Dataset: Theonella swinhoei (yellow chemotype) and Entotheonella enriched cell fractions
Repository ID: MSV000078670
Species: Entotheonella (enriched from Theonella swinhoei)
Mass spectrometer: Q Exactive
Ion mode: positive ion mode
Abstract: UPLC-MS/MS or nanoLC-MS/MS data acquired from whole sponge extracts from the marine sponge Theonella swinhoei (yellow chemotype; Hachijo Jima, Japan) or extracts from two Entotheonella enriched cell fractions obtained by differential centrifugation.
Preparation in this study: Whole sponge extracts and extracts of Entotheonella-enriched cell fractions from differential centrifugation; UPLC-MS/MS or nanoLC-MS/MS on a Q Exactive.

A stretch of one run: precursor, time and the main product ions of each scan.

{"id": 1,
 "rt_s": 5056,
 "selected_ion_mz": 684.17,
 "moz": [149.023, 157.122, 175.133, 233.175, 359.027, 389.251, 409.264, 413.266, 438.287, 446.384, 447.292, 460.361, 467.310, 505.334, 506.336, 525.350, 563.377, 564.378, 621.419, 679.459, 680.464, 681.466],
 "i": [32.2, 40.5, 100.0, 49.6, 27.0, 40.9, 20.8, 17.9, 19.7, 32.8, 55.7, 21.4, 20.4, 55.3, 16.9, 19.3, 57.3, 17.6, 57.5, 66.6, 19.7, 27.6]}

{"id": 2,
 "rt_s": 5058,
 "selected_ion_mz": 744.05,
 "moz": [157.122, 175.133, 184.073, 233.175, 301.141, 389.250, 413.266, 414.269, 438.288, 447.292, 467.309, 505.334, 506.338, 554.371, 563.377, 564.379, 621.418, 622.423, 679.460, 680.464, 737.503, 738.505],
 "i": [40.0, 100.0, 29.4, 50.1, 11.4, 34.2, 47.1, 13.6, 15.7, 41.9, 17.1, 43.9, 12.9, 11.7, 44.1, 12.5, 50.7, 16.1, 50.9, 20.0, 57.5, 25.7]}

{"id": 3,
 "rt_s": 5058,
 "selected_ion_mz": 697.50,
 "moz": [149.023, 157.123, 175.133, 233.175, 308.093, 309.202, 313.199, 331.209, 389.251, 390.254, 413.267, 414.271, 447.293, 448.296, 505.335, 506.339, 563.377, 564.378, 621.418, 622.421, 679.460, 680.462],
 "i": [18.3, 31.4, 88.9, 47.8, 17.8, 28.8, 23.5, 28.4, 83.2, 18.9, 55.7, 19.7, 100.0, 21.9, 91.6, 26.4, 83.5, 29.3, 78.8, 28.8, 71.8, 29.8]}

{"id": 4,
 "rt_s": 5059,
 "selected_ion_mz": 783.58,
 "moz": [175.133, 233.175, 301.141, 313.198, 331.209, 389.251, 393.297, 394.301, 413.266, 414.269, 447.292, 448.297, 505.334, 506.337, 563.376, 564.380, 621.418, 622.422, 679.460, 680.464, 737.502, 738.504],
 "i": [29.6, 16.2, 12.4, 9.7, 8.9, 30.3, 100.0, 27.3, 48.8, 13.9, 35.1, 9.7, 35.9, 10.5, 32.2, 12.0, 32.9, 14.3, 34.1, 14.1, 31.7, 14.2]}

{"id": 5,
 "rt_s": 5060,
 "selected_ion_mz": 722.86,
 "moz": [157.122, 175.133, 233.175, 380.246, 389.251, 409.266, 413.266, 438.288, 447.292, 467.308, 496.328, 496.831, 505.334, 525.350, 525.851, 554.371, 563.376, 583.392, 621.419, 622.422, 679.460, 680.465],
 "i": [42.1, 100.0, 44.2, 16.1, 41.7, 19.4, 21.3, 25.6, 57.5, 32.0, 21.9, 16.8, 47.8, 27.5, 16.3, 21.2, 48.4, 16.7, 58.7, 20.2, 63.9, 24.0]}

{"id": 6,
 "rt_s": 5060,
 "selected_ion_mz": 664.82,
 "moz": [157.122, 175.133, 233.174, 313.198, 331.208, 389.250, 409.265, 438.286, 439.203, 447.293, 467.306, 495.266, 496.267, 496.831, 505.335, 506.335, 554.369, 563.379, 564.379, 621.419, 622.420, 662.456],
 "i": [48.3, 100.0, 44.8, 13.2, 11.9, 32.6, 14.6, 11.7, 19.3, 36.3, 13.0, 60.9, 21.3, 14.1, 33.1, 13.4, 12.7, 38.1, 11.8, 40.5, 23.4, 13.7]}

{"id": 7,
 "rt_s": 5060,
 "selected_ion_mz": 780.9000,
 "moz": [175.133, 176.136, 233.175, 331.211, 389.251, 393.298, 409.267, 438.288, 447.292, 467.308, 496.328, 505.335, 525.352, 554.370, 563.377, 583.397, 621.419, 622.421, 679.461, 680.464, 737.501, 738.505],
 "i": [100.0, 13.6, 49.8, 11.5, 25.4, 12.1, 13.5, 14.2, 35.4, 19.2, 15.5, 35.3, 13.8, 16.7, 31.6, 12.1, 41.5, 12.3, 43.1, 20.1, 46.7, 18.5]}

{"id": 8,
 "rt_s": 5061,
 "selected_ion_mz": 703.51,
 "moz": [157.122, 175.133, 233.175, 312.326, 313.198, 389.250, 409.266, 438.287, 447.292, 467.308, 496.330, 505.334, 506.337, 525.349, 563.376, 564.382, 621.418, 622.423, 679.459, 680.463, 700.982, 701.389],
 "i": [17.6, 46.0, 23.7, 12.4, 10.9, 31.7, 15.5, 16.5, 44.0, 18.0, 15.5, 41.8, 10.5, 12.8, 41.2, 10.8, 46.9, 13.3, 48.0, 19.0, 22.5, 100.0]}

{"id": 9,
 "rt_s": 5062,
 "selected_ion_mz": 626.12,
 "moz": [149.023, 157.122, 167.034, 175.133, 227.201, 233.175, 389.251, 407.816, 409.268, 413.266, 420.807, 425.829, 438.288, 447.293, 481.818, 505.335, 506.338, 563.377, 564.378, 621.418, 622.422, 623.422],
 "i": [69.0, 25.9, 8.6, 54.4, 100.0, 19.0, 21.4, 8.3, 8.3, 8.6, 8.2, 11.7, 7.8, 27.7, 16.2, 26.2, 7.1, 22.7, 7.8, 30.4, 9.4, 7.7]}

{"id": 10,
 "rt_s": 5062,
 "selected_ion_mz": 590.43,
 "moz": [172.094, 175.133, 176.136, 177.112, 233.174, 247.206, 291.236, 301.140, 380.246, 389.251, 413.266, 414.270, 422.804, 423.805, 447.294, 467.307, 467.806, 485.811, 505.335, 554.371, 563.375, 588.455],
 "i": [57.9, 83.6, 8.7, 8.3, 28.7, 12.0, 15.2, 27.6, 8.5, 14.7, 100.0, 40.6, 24.1, 10.1, 16.4, 12.6, 12.6, 8.8, 17.8, 8.8, 20.4, 13.9]}

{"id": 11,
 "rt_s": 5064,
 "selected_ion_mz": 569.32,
 "moz": [149.023, 175.133, 227.200, 333.815, 336.803, 337.809, 354.813, 364.797, 375.812, 377.806, 378.806, 395.816, 404.792, 408.816, 420.808, 422.803, 423.804, 426.827, 440.814, 467.800, 485.812, 569.314],
 "i": [2.7, 4.4, 3.8, 6.2, 5.8, 3.0, 4.8, 5.1, 2.8, 21.9, 4.8, 9.9, 7.9, 2.7, 10.8, 93.1, 20.3, 4.7, 3.6, 7.5, 8.7, 100.0]}

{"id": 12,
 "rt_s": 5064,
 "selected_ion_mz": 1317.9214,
 "moz": [102.128, 115.076, 117.092, 1317.921],
 "i": [1.7, 0.7, 0.9, 100.0]}

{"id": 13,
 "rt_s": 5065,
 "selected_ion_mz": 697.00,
 "moz": [149.023, 157.122, 175.133, 233.175, 301.141, 308.091, 313.198, 331.209, 389.251, 390.254, 413.266, 414.269, 447.293, 448.296, 505.334, 506.338, 563.376, 564.379, 621.418, 622.423, 679.460, 680.466],
 "i": [28.7, 30.7, 95.0, 41.9, 19.4, 16.0, 19.7, 37.8, 90.6, 19.7, 56.4, 18.5, 100.0, 24.1, 94.4, 24.4, 86.6, 25.6, 74.7, 27.8, 65.3, 29.2]}

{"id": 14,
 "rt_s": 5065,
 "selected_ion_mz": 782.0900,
 "moz": [175.133, 233.175, 301.140, 313.198, 331.208, 389.250, 393.297, 394.301, 413.266, 438.288, 447.293, 467.307, 505.334, 525.353, 563.376, 564.379, 621.419, 622.423, 679.460, 680.465, 737.502, 738.503],
 "i": [56.2, 26.2, 13.9, 7.5, 10.6, 33.7, 100.0, 10.4, 47.9, 8.3, 41.8, 8.0, 38.2, 7.6, 43.1, 10.2, 39.5, 10.6, 44.0, 10.3, 42.3, 14.1]}

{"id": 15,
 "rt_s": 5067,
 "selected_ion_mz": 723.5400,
 "moz": [157.122, 175.133, 176.136, 233.175, 313.199, 331.209, 371.240, 389.251, 409.266, 413.266, 438.287, 447.293, 467.308, 496.330, 505.334, 554.371, 563.377, 621.418, 622.420, 679.460, 680.463, 721.475],
 "i": [42.8, 100.0, 9.8, 43.4, 13.3, 13.2, 9.4, 37.1, 11.4, 14.3, 14.8, 48.9, 12.1, 11.8, 50.7, 9.6, 46.4, 47.6, 13.5, 53.9, 20.0, 19.2]}

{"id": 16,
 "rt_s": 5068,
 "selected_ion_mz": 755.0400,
 "moz": [157.122, 175.133, 233.174, 313.198, 331.209, 371.240, 389.251, 390.255, 447.292, 448.295, 503.319, 505.334, 506.338, 563.376, 564.379, 619.402, 621.419, 622.424, 679.460, 680.464, 737.502, 738.502],
 "i": [36.3, 85.6, 40.8, 20.7, 28.5, 14.8, 78.1, 15.5, 100.0, 24.6, 15.7, 91.4, 25.1, 87.4, 26.9, 13.9, 78.4, 29.3, 80.8, 28.2, 70.4, 32.0]}

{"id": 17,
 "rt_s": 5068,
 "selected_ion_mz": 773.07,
 "moz": [175.133, 176.137, 184.073, 233.175, 291.216, 301.140, 367.270, 383.204, 383.312, 384.207, 389.252, 413.266, 414.269, 447.291, 505.335, 563.378, 621.418, 679.461, 680.461, 737.502, 738.504, 771.487],
 "i": [100.0, 10.1, 9.1, 51.1, 9.9, 26.8, 12.1, 59.1, 8.8, 10.6, 26.7, 74.7, 32.5, 26.7, 35.8, 32.0, 39.0, 39.5, 11.6, 35.8, 12.5, 72.8]}

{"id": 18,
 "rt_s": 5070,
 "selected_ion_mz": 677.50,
 "moz": [149.023, 157.122, 159.138, 175.133, 176.136, 233.175, 234.178, 247.205, 288.290, 331.208, 389.251, 393.296, 438.287, 447.292, 448.295, 505.335, 506.339, 563.376, 564.379, 621.419, 622.420, 675.498],
 "i": [20.6, 47.1, 9.7, 100.0, 13.1, 43.8, 7.4, 12.0, 22.9, 7.5, 25.4, 13.2, 9.4, 33.4, 12.6, 41.4, 9.5, 35.0, 10.1, 42.3, 14.3, 10.0]}

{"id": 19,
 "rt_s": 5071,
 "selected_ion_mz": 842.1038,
 "moz": [117.091, 149.024, 157.122, 175.133, 233.174, 313.198, 331.209, 389.250, 447.293, 448.296, 505.335, 506.337, 563.377, 564.380, 621.419, 622.422, 679.460, 680.463, 737.503, 738.506, 795.544, 796.547],
 "i": [82.4, 21.1, 20.5, 41.7, 18.3, 21.3, 24.2, 61.9, 86.7, 23.9, 84.1, 19.4, 80.9, 27.2, 93.2, 33.4, 89.7, 34.3, 100.0, 42.4, 88.4, 32.9]}

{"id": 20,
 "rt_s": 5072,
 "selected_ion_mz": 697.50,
 "moz": [149.023, 157.122, 175.133, 233.175, 308.093, 309.202, 313.199, 331.210, 389.251, 390.255, 413.266, 414.270, 447.293, 448.296, 505.334, 506.339, 563.377, 564.379, 621.418, 622.421, 679.461, 680.465],
 "i": [17.4, 28.6, 79.8, 38.1, 28.1, 34.1, 23.0, 26.1, 81.8, 19.8, 62.0, 23.1, 96.1, 27.4, 100.0, 27.8, 86.7, 29.8, 75.7, 30.2, 74.8, 29.0]}

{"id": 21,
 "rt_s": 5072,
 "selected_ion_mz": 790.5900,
 "moz": [175.133, 176.136, 227.200, 233.175, 291.217, 356.211, 389.249, 413.264, 447.294, 505.332, 563.376, 621.417, 679.462, 680.460, 737.502, 757.517, 758.015, 758.517, 787.545, 788.044, 788.545, 789.040],
 "i": [75.3, 7.3, 6.3, 34.1, 6.0, 7.0, 8.9, 7.7, 14.8, 12.4, 13.5, 17.1, 13.6, 7.8, 22.7, 14.9, 10.0, 6.7, 13.6, 100.0, 47.2, 17.2]}

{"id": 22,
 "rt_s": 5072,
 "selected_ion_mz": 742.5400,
 "moz": [157.122, 175.133, 233.175, 380.245, 389.251, 409.267, 413.266, 438.287, 447.293, 467.308, 496.329, 505.335, 525.350, 554.373, 563.377, 621.419, 622.422, 679.461, 680.464, 737.503, 738.506, 740.510],
 "i": [45.8, 100.0, 51.2, 16.9, 41.8, 20.6, 56.5, 32.9, 57.8, 20.8, 25.3, 57.8, 23.5, 18.6, 54.9, 63.6, 21.4, 73.3, 25.6, 82.9, 32.5, 16.5]}

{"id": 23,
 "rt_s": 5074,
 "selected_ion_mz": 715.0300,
 "moz": [149.023, 157.122, 159.138, 173.117, 175.133, 176.136, 227.201, 233.175, 234.178, 251.185, 291.216, 367.269, 389.251, 447.292, 505.334, 506.334, 563.377, 564.381, 621.419, 622.423, 679.459, 680.464],
 "i": [33.9, 41.4, 8.7, 7.1, 100.0, 11.0, 38.9, 50.9, 7.0, 5.9, 10.0, 6.1, 16.4, 28.1, 28.3, 6.5, 24.7, 6.3, 28.1, 6.4, 26.5, 8.8]}

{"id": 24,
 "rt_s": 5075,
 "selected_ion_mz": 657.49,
 "moz": [149.024, 157.122, 159.138, 175.133, 176.136, 227.200, 233.175, 234.178, 251.186, 291.216, 331.209, 389.251, 413.264, 447.292, 448.296, 505.334, 506.337, 563.376, 564.380, 619.400, 621.418, 622.423],
 "i": [8.4, 43.8, 8.4, 100.0, 11.9, 19.3, 42.2, 8.1, 7.8, 8.1, 11.1, 27.7, 9.6, 42.5, 7.4, 37.0, 9.1, 38.8, 7.1, 7.1, 47.5, 11.9]}

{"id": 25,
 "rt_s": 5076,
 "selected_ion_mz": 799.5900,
 "moz": [167.034, 175.133, 233.175, 389.251, 409.265, 438.286, 447.292, 467.310, 496.328, 505.334, 525.350, 554.373, 563.377, 621.418, 622.423, 679.459, 680.464, 737.502, 738.505, 795.544, 796.549, 797.549],
 "i": [100.0, 32.2, 15.1, 17.3, 13.9, 10.2, 25.7, 9.3, 14.5, 20.4, 12.3, 11.9, 25.8, 23.9, 12.4, 30.2, 13.6, 34.9, 11.2, 34.1, 16.7, 38.5]}

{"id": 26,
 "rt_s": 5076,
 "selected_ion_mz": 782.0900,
 "moz": [175.133, 233.175, 301.141, 313.198, 331.208, 389.251, 393.297, 394.301, 413.266, 438.287, 447.293, 487.324, 505.334, 525.351, 563.377, 564.378, 621.419, 622.423, 679.461, 680.462, 737.502, 738.507],
 "i": [36.2, 16.2, 10.1, 5.9, 8.1, 22.8, 100.0, 10.2, 46.8, 5.1, 28.0, 5.4, 30.5, 5.9, 28.9, 5.9, 32.1, 7.5, 33.1, 8.0, 34.2, 9.5]}

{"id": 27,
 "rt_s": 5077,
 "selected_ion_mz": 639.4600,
 "moz": [149.023, 157.122, 175.133, 233.175, 249.109, 313.198, 331.209, 371.240, 389.251, 390.254, 429.282, 447.293, 448.296, 487.324, 503.318, 505.335, 506.339, 561.362, 563.376, 564.380, 621.419, 622.422],
 "i": [18.7, 25.8, 65.2, 32.2, 18.8, 24.3, 31.2, 16.6, 84.6, 18.3, 14.2, 100.0, 22.7, 14.0, 14.2, 83.5, 23.1, 16.9, 75.6, 20.5, 66.5, 23.1]}

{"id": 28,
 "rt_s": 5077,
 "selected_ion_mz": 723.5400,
 "moz": [157.122, 175.133, 233.175, 331.209, 380.246, 389.251, 409.267, 413.265, 429.284, 438.287, 447.293, 467.308, 496.328, 505.334, 554.369, 563.377, 564.379, 621.419, 622.423, 679.460, 680.464, 721.474],
 "i": [43.2, 100.0, 44.7, 16.6, 12.2, 42.8, 11.3, 16.3, 11.1, 19.9, 48.2, 14.9, 17.0, 52.6, 10.9, 52.3, 13.6, 54.0, 12.2, 62.1, 16.7, 18.5]}

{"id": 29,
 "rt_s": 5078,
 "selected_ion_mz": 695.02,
 "moz": [149.023, 157.086, 157.122, 159.138, 175.133, 176.136, 233.175, 291.216, 301.141, 313.197, 331.209, 371.240, 389.251, 413.266, 414.269, 447.293, 505.334, 561.366, 563.377, 621.418, 677.445, 679.459],
 "i": [48.1, 16.1, 41.2, 9.2, 100.0, 10.4, 43.8, 10.3, 25.5, 14.1, 16.6, 10.1, 41.3, 85.8, 22.9, 62.3, 55.2, 9.9, 49.4, 50.5, 10.1, 44.0]}

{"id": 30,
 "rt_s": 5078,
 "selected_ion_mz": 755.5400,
 "moz": [157.122, 175.133, 233.175, 313.198, 331.209, 371.239, 389.250, 390.254, 429.282, 447.293, 448.296, 505.334, 506.339, 561.361, 563.376, 564.380, 621.418, 622.422, 679.460, 680.464, 737.501, 738.506],
 "i": [34.0, 82.0, 42.1, 23.6, 27.5, 17.5, 81.6, 16.8, 16.1, 100.0, 26.1, 93.7, 24.4, 14.4, 92.6, 36.5, 92.9, 29.6, 86.3, 29.7, 71.6, 29.6]}

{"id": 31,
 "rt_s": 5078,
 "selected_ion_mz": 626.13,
 "moz": [149.023, 157.122, 167.034, 175.133, 227.200, 233.174, 331.209, 389.250, 407.818, 420.808, 425.827, 438.287, 447.292, 467.306, 481.817, 482.817, 505.335, 506.340, 563.376, 564.379, 621.420, 623.423],
 "i": [47.9, 17.7, 7.3, 32.4, 100.0, 16.2, 5.9, 16.9, 9.8, 8.7, 13.2, 8.5, 21.9, 5.7, 24.9, 9.9, 17.8, 6.4, 16.7, 7.5, 22.3, 9.1]}

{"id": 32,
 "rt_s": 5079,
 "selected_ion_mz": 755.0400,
 "moz": [157.122, 175.133, 233.175, 313.198, 331.209, 371.240, 389.251, 390.255, 447.293, 448.296, 505.335, 506.339, 561.362, 563.377, 564.377, 621.419, 622.421, 677.445, 679.459, 680.463, 737.502, 738.505],
 "i": [39.0, 100.0, 50.6, 17.9, 21.9, 15.2, 66.7, 16.5, 85.3, 21.1, 81.9, 23.9, 15.0, 85.4, 22.1, 82.9, 27.7, 14.5, 83.0, 29.2, 67.6, 28.8]}

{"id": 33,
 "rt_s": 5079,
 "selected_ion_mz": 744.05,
 "moz": [233.175, 301.141, 355.282, 389.251, 409.267, 413.266, 414.269, 438.288, 447.293, 467.309, 496.329, 505.334, 525.349, 545.365, 554.371, 563.376, 621.418, 622.419, 679.460, 680.463, 737.503, 738.507],
 "i": [55.5, 21.5, 20.0, 48.3, 30.2, 100.0, 31.1, 29.7, 56.4, 29.9, 22.7, 56.2, 28.7, 18.0, 26.3, 60.9, 62.5, 18.2, 72.9, 25.6, 73.0, 32.1]}

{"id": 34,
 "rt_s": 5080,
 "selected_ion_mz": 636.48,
 "moz": [133.086, 149.023, 157.122, 159.138, 173.117, 175.133, 176.136, 215.164, 233.175, 251.185, 291.214, 309.227, 313.198, 331.208, 367.270, 389.251, 413.266, 447.292, 505.335, 563.379, 621.420, 634.424],
 "i": [10.1, 20.8, 45.7, 9.7, 7.8, 100.0, 9.1, 6.0, 44.1, 6.4, 8.1, 7.1, 6.5, 7.0, 11.3, 19.0, 14.8, 23.7, 19.4, 16.0, 16.2, 12.2]}

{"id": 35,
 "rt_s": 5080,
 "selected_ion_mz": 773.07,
 "moz": [175.133, 176.136, 233.175, 291.216, 301.140, 313.197, 383.203, 384.206, 389.249, 413.266, 414.270, 429.281, 447.293, 505.334, 563.376, 621.419, 622.422, 679.461, 680.463, 737.503, 738.505, 771.488],
 "i": [100.0, 8.2, 48.4, 13.0, 15.8, 10.4, 44.2, 11.4, 27.8, 55.5, 22.9, 8.2, 35.2, 36.7, 36.7, 42.1, 8.3, 34.9, 13.6, 38.8, 12.4, 50.3]}

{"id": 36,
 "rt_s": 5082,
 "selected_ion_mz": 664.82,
 "moz": [157.122, 175.133, 176.137, 233.175, 331.211, 359.029, 389.251, 409.266, 438.288, 439.203, 447.292, 467.307, 495.266, 496.267, 496.327, 505.334, 506.337, 525.350, 563.377, 621.418, 622.424, 641.433],
 "i": [43.2, 100.0, 13.7, 45.0, 14.8, 13.7, 33.1, 16.5, 13.2, 18.9, 46.4, 21.0, 54.6, 19.7, 17.5, 42.1, 11.7, 16.0, 39.9, 52.5, 20.2, 11.8]}

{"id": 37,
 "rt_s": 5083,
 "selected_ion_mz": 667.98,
 "moz": [149.023, 157.122, 175.133, 233.175, 313.198, 331.209, 359.028, 371.240, 389.251, 390.255, 413.266, 429.282, 445.278, 447.292, 448.296, 505.334, 506.338, 545.366, 563.376, 564.378, 621.418, 622.419],
 "i": [21.9, 42.7, 96.4, 50.7, 24.5, 29.7, 18.9, 24.7, 78.0, 16.9, 16.7, 16.5, 14.6, 100.0, 23.7, 85.6, 26.0, 15.0, 73.6, 22.9, 64.3, 23.3]}

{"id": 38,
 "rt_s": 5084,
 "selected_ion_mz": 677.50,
 "moz": [149.023, 157.122, 159.138, 175.133, 176.136, 233.175, 247.206, 288.291, 291.231, 331.208, 389.252, 393.296, 447.293, 448.296, 467.306, 505.332, 506.336, 563.377, 564.379, 621.419, 622.421, 675.500],
 "i": [18.8, 42.7, 8.4, 100.0, 9.6, 49.1, 13.2, 14.4, 8.3, 10.1, 26.9, 16.1, 35.1, 7.8, 8.1, 30.6, 9.0, 36.1, 12.2, 43.0, 14.7, 9.8]}

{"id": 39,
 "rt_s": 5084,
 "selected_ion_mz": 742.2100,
 "moz": [157.122, 175.133, 233.174, 389.250, 413.266, 438.288, 447.292, 467.307, 496.328, 505.334, 506.337, 525.351, 554.370, 563.376, 564.378, 621.418, 622.421, 679.459, 680.464, 737.503, 738.505, 739.511],
 "i": [40.6, 100.0, 47.0, 37.7, 51.1, 16.5, 53.6, 24.5, 21.7, 52.6, 15.0, 17.4, 18.0, 48.7, 15.7, 55.8, 16.0, 60.4, 23.3, 59.6, 26.8, 22.0]}

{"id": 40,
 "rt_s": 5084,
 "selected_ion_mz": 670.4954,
 "moz": [149.023, 157.122, 167.034, 175.133, 227.200, 233.174, 313.197, 331.209, 371.239, 389.251, 390.254, 413.266, 447.292, 448.296, 505.335, 506.338, 563.376, 564.380, 621.417, 622.421, 668.123, 668.454],
 "i": [73.8, 19.4, 7.5, 49.0, 100.0, 23.3, 6.6, 9.2, 5.8, 23.9, 7.8, 10.0, 32.4, 11.9, 25.2, 10.1, 28.6, 11.2, 22.2, 11.8, 11.2, 10.0]}

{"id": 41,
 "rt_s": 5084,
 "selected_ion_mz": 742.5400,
 "moz": [157.122, 175.133, 233.175, 380.245, 389.251, 409.266, 413.266, 414.270, 438.288, 447.293, 467.308, 496.328, 505.334, 525.350, 563.377, 564.379, 621.419, 622.420, 679.460, 680.465, 737.502, 738.505],
 "i": [40.9, 100.0, 46.5, 14.2, 39.1, 14.6, 55.3, 14.3, 18.9, 51.8, 20.1, 19.0, 51.4, 17.5, 44.6, 14.4, 59.9, 16.2, 59.3, 24.1, 66.7, 30.7]}

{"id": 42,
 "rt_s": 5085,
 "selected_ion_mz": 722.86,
 "moz": [157.122, 175.133, 176.136, 184.073, 233.175, 291.215, 389.250, 409.265, 413.265, 438.288, 447.292, 467.310, 496.330, 505.334, 506.339, 525.352, 563.376, 564.380, 621.418, 622.422, 679.460, 680.465],
 "i": [39.6, 100.0, 10.4, 10.4, 45.5, 11.3, 26.1, 12.3, 16.6, 12.0, 40.3, 10.9, 14.8, 37.6, 11.1, 11.3, 37.2, 11.0, 37.6, 12.9, 43.4, 14.9]}

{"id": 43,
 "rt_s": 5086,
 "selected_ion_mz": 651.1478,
 "moz": [149.024, 157.122, 158.126, 159.138, 173.117, 175.133, 176.136, 233.174, 234.178, 251.185, 291.217, 389.251, 413.265, 447.293, 505.337, 506.339, 563.377, 564.379, 621.416, 622.421, 648.773, 649.414],
 "i": [12.6, 39.2, 5.3, 9.5, 4.7, 100.0, 11.1, 41.0, 6.0, 6.8, 10.6, 9.6, 5.6, 13.2, 13.7, 5.5, 13.3, 4.5, 14.4, 5.2, 7.7, 8.4]}

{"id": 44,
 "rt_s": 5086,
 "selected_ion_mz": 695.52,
 "moz": [149.023, 157.122, 175.133, 233.175, 301.141, 313.198, 331.207, 371.240, 389.251, 413.266, 414.270, 447.293, 503.318, 505.334, 506.340, 561.362, 563.376, 619.408, 621.418, 622.423, 679.460, 680.465],
 "i": [30.5, 44.1, 100.0, 46.3, 23.9, 20.8, 27.7, 14.4, 80.5, 76.4, 29.0, 90.1, 14.6, 92.6, 17.8, 16.0, 72.8, 14.6, 71.3, 18.1, 71.5, 21.6]}

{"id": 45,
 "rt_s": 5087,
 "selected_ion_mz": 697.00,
 "moz": [149.023, 157.122, 175.133, 233.175, 308.093, 313.197, 331.209, 371.241, 389.251, 390.255, 413.266, 414.270, 447.293, 448.297, 505.335, 506.337, 563.376, 564.377, 621.419, 622.422, 679.460, 680.464],
 "i": [22.7, 41.1, 100.0, 44.1, 24.2, 23.4, 24.1, 17.2, 69.3, 17.3, 58.0, 21.3, 88.5, 22.6, 80.5, 24.6, 71.4, 18.0, 67.2, 28.1, 63.3, 27.5]}

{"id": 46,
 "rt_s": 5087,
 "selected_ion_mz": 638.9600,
 "moz": [149.023, 157.122, 175.133, 233.174, 249.109, 313.197, 331.209, 371.239, 389.251, 390.255, 429.282, 445.276, 447.292, 448.294, 503.318, 505.335, 506.340, 545.367, 563.377, 564.380, 621.418, 622.420],
 "i": [34.6, 41.7, 95.5, 48.6, 23.7, 23.8, 28.8, 17.7, 85.0, 16.6, 15.0, 16.0, 97.9, 21.5, 14.6, 100.0, 27.3, 14.6, 84.8, 28.3, 79.7, 26.9]}

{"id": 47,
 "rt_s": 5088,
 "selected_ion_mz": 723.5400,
 "moz": [157.122, 175.133, 233.174, 313.198, 331.208, 389.251, 409.268, 413.268, 438.287, 447.293, 467.309, 496.330, 505.335, 525.351, 554.371, 563.377, 564.380, 583.391, 621.418, 679.460, 680.464, 721.471],
 "i": [38.2, 100.0, 49.0, 19.0, 16.9, 57.1, 18.8, 22.7, 23.0, 77.0, 25.2, 25.1, 72.5, 20.0, 18.7, 70.0, 18.5, 16.0, 76.3, 74.6, 23.3, 66.2]}

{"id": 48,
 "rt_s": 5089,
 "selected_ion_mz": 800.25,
 "moz": [167.034, 175.133, 233.174, 389.250, 438.288, 447.292, 467.308, 467.811, 496.328, 505.333, 525.348, 563.376, 583.391, 621.418, 622.420, 679.460, 680.462, 737.501, 738.507, 795.543, 796.546, 797.550],
 "i": [100.0, 41.3, 23.4, 23.5, 12.5, 30.7, 12.9, 12.2, 16.2, 30.1, 12.9, 32.1, 14.6, 30.9, 12.3, 38.1, 13.5, 44.8, 18.0, 43.8, 22.7, 21.7]}

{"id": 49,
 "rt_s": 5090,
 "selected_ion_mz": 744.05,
 "moz": [157.122, 175.133, 184.073, 233.175, 389.250, 409.267, 413.266, 438.288, 447.293, 467.308, 496.328, 505.334, 525.351, 554.371, 563.377, 583.391, 621.418, 622.423, 679.460, 680.462, 737.502, 738.506],
 "i": [41.8, 99.0, 32.1, 46.2, 59.8, 38.1, 70.3, 41.2, 83.9, 38.8, 35.2, 79.2, 26.8, 29.2, 78.3, 25.9, 86.7, 25.3, 88.3, 35.5, 100.0, 42.0]}

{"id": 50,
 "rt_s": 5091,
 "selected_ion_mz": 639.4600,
 "moz": [149.023, 157.122, 175.133, 233.175, 249.109, 313.198, 331.209, 371.240, 389.251, 390.255, 447.293, 448.296, 487.325, 503.319, 505.335, 506.337, 561.362, 563.376, 564.382, 619.402, 621.418, 622.422],
 "i": [22.9, 29.0, 79.3, 38.4, 19.4, 24.5, 32.0, 18.1, 83.2, 18.2, 100.0, 22.4, 13.0, 15.7, 89.1, 27.7, 13.0, 70.4, 23.6, 14.9, 67.0, 21.2]}

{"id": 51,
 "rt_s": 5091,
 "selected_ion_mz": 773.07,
 "moz": [175.133, 176.136, 184.074, 233.175, 265.962, 291.217, 301.140, 302.145, 383.204, 384.207, 389.252, 413.266, 414.271, 447.293, 505.335, 563.378, 621.417, 679.461, 680.466, 737.502, 738.505, 771.488],
 "i": [97.9, 9.2, 14.4, 43.4, 9.4, 10.9, 23.8, 8.7, 57.2, 11.1, 22.1, 94.0, 33.4, 32.8, 29.3, 31.8, 35.4, 36.7, 9.2, 35.1, 7.9, 100.0]}

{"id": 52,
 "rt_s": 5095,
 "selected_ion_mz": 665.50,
 "moz": [149.024, 157.122, 159.138, 175.133, 176.136, 233.174, 291.216, 313.198, 331.209, 359.028, 389.251, 438.286, 439.203, 447.293, 467.308, 495.265, 496.267, 505.335, 563.376, 621.418, 622.422, 663.452],
 "i": [10.3, 43.8, 11.2, 100.0, 11.1, 46.3, 10.3, 11.4, 13.2, 12.2, 40.4, 11.8, 16.8, 52.3, 11.4, 37.1, 15.7, 43.2, 42.5, 42.7, 12.9, 24.6]}

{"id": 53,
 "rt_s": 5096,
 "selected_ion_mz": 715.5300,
 "moz": [149.023, 157.122, 159.138, 175.133, 176.136, 227.200, 228.204, 233.174, 291.216, 331.208, 371.241, 389.251, 413.265, 447.292, 505.334, 563.377, 564.380, 619.399, 621.418, 622.420, 679.459, 680.462],
 "i": [54.1, 37.8, 14.0, 100.0, 9.0, 95.0, 9.4, 42.0, 11.1, 13.2, 11.5, 40.5, 12.0, 49.8, 48.0, 42.3, 14.3, 8.2, 44.4, 10.1, 46.6, 17.0]}

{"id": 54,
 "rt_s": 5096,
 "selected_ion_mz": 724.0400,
 "moz": [157.122, 175.133, 176.136, 233.175, 313.198, 331.208, 371.240, 389.250, 413.267, 438.288, 447.293, 448.295, 467.307, 496.330, 505.334, 506.337, 563.376, 564.381, 621.418, 622.421, 679.460, 680.466],
 "i": [41.3, 100.0, 13.2, 49.8, 19.8, 21.0, 14.3, 68.8, 15.8, 16.3, 77.5, 13.8, 15.7, 13.7, 79.9, 14.8, 64.2, 16.5, 73.2, 17.2, 78.2, 23.5]}

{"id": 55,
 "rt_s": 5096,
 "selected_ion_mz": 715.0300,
 "moz": [149.023, 157.122, 159.138, 173.117, 175.133, 176.136, 227.200, 233.175, 234.179, 291.216, 331.209, 389.250, 413.267, 447.293, 505.334, 563.377, 564.379, 621.419, 622.422, 679.460, 680.461, 713.431],
 "i": [41.3, 46.9, 11.8, 6.9, 100.0, 9.9, 64.3, 51.4, 7.9, 12.5, 8.7, 16.9, 9.3, 28.8, 29.1, 31.2, 6.6, 33.4, 9.5, 33.1, 10.1, 7.4]}

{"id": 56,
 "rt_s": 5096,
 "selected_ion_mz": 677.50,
 "moz": [149.023, 157.122, 159.138, 175.133, 176.136, 233.175, 247.205, 288.289, 313.198, 331.208, 389.250, 393.297, 447.292, 448.296, 505.334, 506.335, 525.351, 563.377, 564.381, 621.418, 622.420, 675.506],
 "i": [13.6, 43.8, 7.8, 100.0, 10.1, 44.5, 7.6, 7.9, 8.3, 8.1, 26.0, 7.6, 39.2, 7.8, 31.5, 10.2, 7.4, 36.6, 9.4, 45.8, 10.6, 8.8]}

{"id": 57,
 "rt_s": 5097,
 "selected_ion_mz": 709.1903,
 "moz": [149.023, 157.122, 159.138, 173.117, 175.133, 176.136, 227.201, 233.175, 234.178, 251.185, 291.217, 389.251, 413.267, 447.292, 505.334, 563.376, 621.418, 679.459, 680.461, 706.817, 707.150, 707.489],
 "i": [15.6, 39.9, 8.9, 6.5, 100.0, 11.4, 12.9, 45.8, 6.0, 5.8, 9.0, 8.5, 10.1, 13.1, 11.6, 11.6, 13.7, 15.1, 5.4, 18.6, 11.4, 30.1]}

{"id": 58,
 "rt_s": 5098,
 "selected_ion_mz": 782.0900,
 "moz": [175.133, 233.175, 301.141, 313.197, 331.208, 389.251, 393.297, 394.300, 413.266, 447.292, 467.308, 496.328, 505.335, 506.341, 563.376, 564.383, 621.418, 622.424, 679.461, 680.467, 737.502, 738.502],
 "i": [36.2, 17.7, 11.4, 6.5, 8.4, 22.6, 100.0, 10.6, 48.5, 29.2, 6.3, 7.3, 28.6, 6.3, 26.5, 6.6, 28.2, 8.0, 30.2, 6.6, 28.6, 10.2]}

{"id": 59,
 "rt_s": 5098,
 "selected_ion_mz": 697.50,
 "moz": [157.122, 175.133, 233.175, 301.140, 308.092, 309.202, 313.199, 331.209, 389.250, 390.254, 413.266, 414.270, 447.293, 448.296, 505.334, 506.337, 563.377, 564.379, 621.418, 622.421, 679.460, 680.465],
 "i": [29.4, 75.7, 38.5, 18.4, 20.9, 31.8, 23.2, 27.5, 84.4, 18.2, 57.5, 16.7, 100.0, 25.2, 97.0, 24.6, 83.8, 24.1, 75.4, 25.6, 71.4, 24.4]}

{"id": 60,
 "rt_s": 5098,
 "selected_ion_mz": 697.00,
 "moz": [149.023, 157.122, 175.133, 233.174, 308.092, 313.198, 331.209, 371.239, 389.251, 390.253, 413.265, 447.293, 448.296, 505.334, 506.337, 563.377, 564.383, 619.403, 621.418, 622.423, 679.460, 680.464],
 "i": [28.6, 32.6, 74.7, 36.1, 17.8, 22.3, 34.6, 17.5, 79.9, 16.6, 54.1, 100.0, 25.4, 81.6, 18.8, 86.9, 23.0, 17.0, 64.5, 27.4, 66.2, 23.3]}
